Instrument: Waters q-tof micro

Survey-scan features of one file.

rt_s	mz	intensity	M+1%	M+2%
474	737.561	2.6e3	75	-
474	806.761	2.0e3	68	-
475	892.742	2.2e3	-	-
475	907.713	2.1e3	63	-
475	906.776	2.9e3	-	-
475	1043.872	1.7e3	73	-
475	1007.803	4.2e3	70	-
475	1023.776	3.5e3	48	-
475	722.507	1.7e3	-	-
475	911.776	1.6e3	-	-
475	958.819	9.0e3	64	-
475	1028.866	2.0e3	-	-
476	1017.860	3.2e3	-	-
476	998.764	2.9e3	-	-
476	936.805	1.8e3	-	-
476	961.824	1.4e3	-	-
476	981.788	7.0e3	61	-
476	897.721	5.3e3	-	-
476	917.755	3.0e3	67	-
476	943.773	3.0e3	45	-
476	1030.870	1.9e3	45	-
477	1052.921	2.2e3	-	-
477	577.519	5.1e3	46	12
477	882.778	4.4e3	-	-
477	1029.869	3.1e3	-	-
477	367.336	1.8e3	28	-
477	905.845	1.6e3	-	-
477	918.821	1.6e3	-	-
477	931.851	1.5e3	-	-
478	640.602	3.2e3	45	-
478	992.858	2.0e3	-	-
478	161.132	1.8e3	-	-
478	964.833	5.2e3	-	-
478	1028.866	4.3e3	-	-
478	856.752	4.1e3	-	-
478	645.557	2.5e3	-	-
478	984.827	2.4e3	-	-
478	878.807	6.5e3	-	-
478	549.488	3.8e3	-	-
478	883.787	2.4e3	57	-
478	892.799	1.7e3	-	-
478	930.862	1.6e3	-	-
478	672.571	2.5e3	-	-
479	671.574	5.8e3	62	14
479	933.781	2.1e3	-	-
479	523.466	2.0e3	-	-
479	959.835	1.7e3	97	-
479	135.116	1.4e3	-	-
479	865.785	4.5e3	-	-
479	857.761	1.9e3	43	-
479	666.618	9.5e3	43	-
479	932.796	5.2e3	-	-
479	1007.808	2.3e3	-	-
479	818.660	1.9e3	-	-
479	523.471	2.1e3	54	-
479	909.806	2.0e3	-	-
479	826.770	2.3e3	-	-
479	1025.874	2.1e3	-	-
479	943.762	1.7e3	-	-
480	938.818	9.1e3	-	-
480	838.771	4.2e3	-	-
480	998.851	3.4e3	70	26
480	903.732	2.4e3	-	-
480	817.668	5.6e3	51	20
480	551.503	2.1e3	57	-
480	549.481	1.7e3	-	-
480	873.759	1.4e3	-	-
480	882.758	2.9e3	-	-
480	1024.865	2.1e3	-	-
480	923.731	3.1e3	-	-
480	856.739	2.0e3	-	-
481	998.862	2.5e3	-	-
481	960.844	1.8e3	-	-
481	908.781	2.8e3	-	-
481	1018.864	1.8e3	-	-
481	990.848	2.4e3	-	-
481	713.561	1.8e3	-	-
481	997.751	1.8e3	-	-
481	288.923	1.5e3	-	-
481	892.818	1.4e3	-	-
481	865.806	1.4e3	-	-
481	697.590	7.3e3	53	16
481	883.768	1.5e3	-	-
482	996.866	1.9e3	60	-
482	898.712	1.4e3	-	-
482	991.844	5.8e3	67	-
482	935.823	1.9e3	-	-
482	934.755	1.5e3	-	-
482	383.333	1.5e3	-	-
482	955.773	9.4e3	69	-
482	971.744	5.7e3	76	-
482	930.830	4.3e3	-	-
482	982.778	1.5e3	-	-
482	998.756	1.4e3	-	-
482	946.736	3.2e3	-	-
482	982.857	1.8e3	-	-
483	970.854	5.3e3	60	26
483	929.753	6.8e3	84	-
483	911.742	1.5e3	-	-
483	825.751	1.5e3	-	-
483	945.727	4.5e3	-	-
483	966.830	3.9e3	-	-
483	935.807	1.6e3	-	-
483	993.858	1.1e4	69	23
483	841.720	3.6e3	-	-
483	1029.874	1.8e3	-	-
483	739.578	5.7e3	48	-
483	960.782	1.4e3	-	-
484	969.837	3.7e3	-	-
484	882.781	2.5e3	-	-
484	911.736	2.0e3	-	-
484	959.793	5.3e3	-	-
484	1000.763	2.1e3	-	-
484	939.829	2.0e3	-	-
484	816.710	1.5e3	-	-
484	960.826	3.6e3	72	-
484	507.475	2.4e3	39	-
484	812.742	1.9e3	-	-
484	806.747	1.5e3	-	-
484	807.759	1.5e3	-	-
484	976.758	1.4e3	-	-
484	785.701	2.7e3	70	-
484	1065.909	2.0e3	33	-
485	780.742	3.9e3	67	-
485	985.817	2.4e3	-	-
485	812.757	1.7e3	-	-
485	383.329	2.0e3	-	-
485	481.460	5.4e3	35	-
485	970.842	2.5e3	-	-
485	806.758	2.1e3	-	-
485	894.760	5.6e3	-	-
485	754.728	2.9e3	48	-
485	827.701	2.0e3	-	-
485	832.776	1.7e3	-	-
485	883.714	7.5e3	-	-
485	737.707	1.9e3	37	-
486	891.811	5.1e3	-	-
486	910.735	2.7e3	-	-
486	991.838	1.8e3	-	-
486	893.755	8.0e3	-	-
486	759.682	2.8e3	74	-
486	1009.816	1.8e3	-	-
486	755.724	1.7e3	-	-
486	713.560	1.4e3	-	-
486	940.840	3.6e3	-	-
486	1019.872	3.1e3	93	-
486	939.787	2.3e3	-	-
486	869.692	1.5e3	59	-
486	383.334	1.5e3	-	-
486	1039.887	1.2e4	31	-
486	841.725	9.7e3	64	-
486	909.729	4.4e3	-	-
486	884.717	4.0e3	45	-
486	934.818	3.9e3	88	-
486	697.586	3.4e3	57	-
486	749.620	2.9e3	57	-
486	895.764	2.2e3	-	-
486	765.595	2.1e3	-	-
486	577.513	1.9e3	-	-
486	744.664	1.1e4	45	20
486	983.803	8.0e3	72	29
486	857.699	4.8e3	72	29
486	1007.873	2.1e3	46	-
486	960.796	2.0e3	-	-
486	934.842	2.0e3	-	-
487	913.764	5.5e3	-	-
487	999.773	4.9e3	68	-
487	930.739	2.4e3	-	-
487	839.776	2.3e3	-	-
488	815.708	4.5e3	-	-
488	949.836	2.7e3	-	-
488	770.678	2.3e3	57	-
488	843.722	1.8e3	-	-
488	909.804	7.7e3	-	-
488	982.868	3.0e3	-	-
488	995.869	2.5e3	-	-
488	924.821	2.4e3	-	-
488	965.842	1.4e3	-	-
488	929.735	2.9e3	-	-
488	936.843	2.5e3	-	-
488	923.819	2.4e3	-	-
488	831.680	2.4e3	44	-
488	1010.821	2.2e3	-	-
488	910.814	4.3e3	-	-
488	1045.892	1.4e3	-	-
488	985.789	1.4e3	-	-
489	887.746	4.2e3	-	-
489	924.808	2.1e3	-	-
489	1045.879	1.4e3	-	-
489	882.787	9.5e3	59	-
489	1004.864	9.0e3	84	-
489	895.719	3.9e3	-	-
489	1009.814	3.0e3	63	-
489	903.721	2.7e3	54	-
489	946.792	2.4e3	-	-
489	1025.793	2.2e3	77	38
489	1019.864	2.5e3	-	-
489	1001.782	1.9e3	41	-
489	965.823	1.7e3	-	-
489	1032.873	1.6e3	-	-
489	935.746	3.9e3	-	-
489	945.774	3.2e3	-	-
489	708.508	1.4e3	-	-
490	835.806	2.1e3	-	-
490	1079.944	1.8e3	-	-
490	940.832	1.1e4	-	-
490	919.771	5.1e3	-	-
490	934.806	4.2e3	-	-
490	910.793	3.1e3	-	-
490	961.760	2.8e3	79	36
490	1031.881	3.1e3	61	-
490	986.838	2.2e3	-	-
490	158.964	2.1e3	-	-
490	808.762	1.6e3	-	-
490	839.749	1.4e3	59	-
490	808.797	1.4e3	-	-
490	721.506	3.1e3	-	-
490	834.791	3.7e3	51	-
490	936.747	2.3e3	55	-
491	1030.879	3.1e3	-	-
491	808.774	2.5e3	68	-
491	860.797	1.6e3	-	-
491	910.740	1.6e3	-	-
491	706.646	1.5e3	-	-
491	966.848	6.1e3	-	-
491	987.849	1.8e3	-	-
491	577.514	1.7e3	-	-
491	976.761	1.5e3	52	-
491	912.857	1.4e3	-	-
491	938.840	2.0e3	51	-
491	1007.888	1.7e3	-	-
491	984.797	1.5e3	-	-
491	1056.900	1.4e3	-	-
492	884.749	1.9e3	-	-
492	942.867	1.6e3	-	-
492	409.382	1.5e3	-	-
492	1053.926	1.9e3	62	29
493	604.530	1.7e3	-	-
493	874.802	1.5e3	-	-
493	790.559	1.4e3	65	-
493	996.880	1.4e3	-	-
493	971.859	1.7e3	-	-
493	603.535	4.1e3	38	22
493	951.758	2.0e3	-	-
493	951.847	1.5e3	-	-
493	877.090	1.4e3	30	-
493	832.778	1.7e3	-	-
494	577.519	9.4e3	-	-
494	960.827	4.0e3	-	-
494	992.863	2.5e3	-	-
494	951.766	2.2e3	-	-
494	862.797	2.1e3	-	-
494	915.823	4.2e3	-	-
494	858.750	3.4e3	-	-
494	894.819	3.2e3	-	-
494	920.833	3.2e3	25	-
494	833.769	1.8e3	-	-
494	604.547	1.5e3	-	-
494	907.860	2.9e3	-	-
494	880.820	1.1e4	-	-
494	933.871	2.6e3	-	-
494	936.823	2.7e3	-	-
494	889.749	2.0e3	-	-
494	925.831	1.7e3	-	-
494	962.836	1.4e3	-	-
495	941.822	3.0e3	-	-
495	915.814	3.2e3	-	-
495	916.849	1.8e3	-	-
495	968.841	1.7e3	-	-
495	551.504	8.4e3	42	9
495	889.784	2.7e3	-	-
495	367.340	1.5e3	-	-
495	845.699	1.2e4	59	25
496	975.781	3.0e3	-	-
496	937.832	2.1e3	-	-
496	579.537	1.5e3	47	-
496	867.799	3.6e3	-	-
496	985.809	1.9e3	-	-
496	900.800	1.6e3	-	-
496	790.564	1.5e3	-	-
496	983.864	2.2e3	-	-
496	858.789	4.7e3	-	-
496	326.378	1.7e3	-	-
496	895.764	1.4e3	-	-
496	664.458	4.2e3	-	-
496	257.227	3.2e3	20	-
496	203.180	2.9e3	-	-
496	689.563	2.9e3	-	-
496	287.272	2.1e3	-	-
497	161.133	7.9e3	15	-
497	695.654	6.0e3	28	9
497	1019.950	5.4e3	84	-
497	243.211	4.1e3	18	-
497	135.117	4.0e3	-	-
497	149.133	3.4e3	-	-
497	233.227	2.7e3	18	-
497	259.242	2.5e3	-	-
497	962.843	2.4e3	-	-
497	229.195	1.5e3	-	-
497	967.845	1.4e3	-	-
497	147.118	4.5e3	-	-
497	175.149	3.8e3	-	-
497	189.164	2.8e3	-	-
497	219.211	1.9e3	-	-
497	215.180	1.7e3	-	-
497	205.195	1.7e3	-	-
497	367.334	1.7e3	-	-
497	163.149	1.6e3	-	-
498	699.605	6.1e3	51	15
498	273.259	2.0e3	-	-
498	247.241	1.4e3	-	-
498	647.573	2.7e3	50	-
498	839.743	3.0e3	-	-
498	642.619	2.6e3	-	-
498	857.747	2.1e3	-	-
498	993.866	1.4e3	-	-
499	861.816	4.1e3	-	-
499	1022.893	1.8e3	-	-
499	834.791	1.1e4	60	-
499	561.523	2.2e3	-	-
499	817.763	2.1e3	56	-
499	915.821	1.7e3	-	-
499	725.621	7.1e3	60	12
499	997.867	1.5e3	-	-
499	1009.891	1.4e3	-	-
499	839.781	1.1e4	26	-
499	982.872	9.1e3	-	-
499	921.788	6.4e3	70	-
499	563.539	3.8e3	-	-
499	919.844	3.7e3	-	-
499	383.331	2.6e3	-	-
499	536.513	1.6e3	-	-
499	741.596	1.9e3	-	-
499	792.761	1.5e3	-	-
500	975.778	7.8e3	70	-
500	995.874	7.3e3	77	-
500	860.807	7.0e3	65	50
500	945.860	2.7e3	-	-
500	977.813	1.6e3	-	-
500	883.758	1.5e3	-	-
500	1006.881	9.2e3	77	37
500	813.731	6.4e3	55	-
500	836.797	3.4e3	49	-
500	1032.890	3.3e3	-	-
500	1027.808	1.8e3	57	-
500	984.879	1.8e3	-	-
500	1012.859	1.5e3	-	-
500	808.776	9.9e3	55	24
500	746.681	6.3e3	69	23
500	535.510	4.9e3	-	-
500	1067.924	2.5e3	-	-
500	751.631	2.1e3	-	-
500	901.830	1.7e3	-	-
500	987.817	1.5e3	-	-
500	969.860	7.8e3	72	-
500	961.810	3.8e3	50	-
500	849.801	2.3e3	-	-
500	938.764	2.1e3	-	-
500	913.739	1.8e3	-	-
500	1034.898	1.6e3	46	-
500	958.865	3.6e3	-	-
500	791.748	2.4e3	59	-
500	371.364	2.3e3	-	-
501	949.763	9.2e3	65	-
501	856.724	2.8e3	-	-
501	875.816	2.6e3	-	-
501	1012.830	1.8e3	-	-
501	941.790	1.5e3	-	-
501	907.849	1.4e3	-	-
501	911.748	6.8e3	63	27
501	985.821	5.7e3	74	-
501	937.762	3.9e3	-	-
501	787.715	3.6e3	-	-
501	840.748	3.3e3	52	-
501	1033.895	2.8e3	-	-
501	908.766	2.6e3	-	-
501	915.788	2.4e3	-	-
501	888.828	2.0e3	-	-
501	1001.792	3.7e3	78	-
501	1066.913	3.4e3	49	30
501	782.757	3.3e3	57	-
501	861.827	2.1e3	-	-
501	952.842	1.8e3	-	-
501	793.624	1.3e3	71	-
501	1040.896	4.6e3	73	21
501	537.523	3.7e3	45	-
501	509.491	3.1e3	46	-
501	836.793	3.0e3	-	-
501	1011.836	2.9e3	-	-
501	783.756	1.5e3	-	-
501	803.688	1.4e3	56	-
501	973.809	1.4e3	-	-
502	772.696	6.3e3	57	-
502	1021.888	2.5e3	-	-
502	885.732	6.9e3	63	26
502	788.720	2.0e3	-	-
502	859.699	1.8e3	-	-
502	777.650	1.6e3	69	-
502	937.843	2.7e3	-	-
502	777.656	1.9e3	-	-
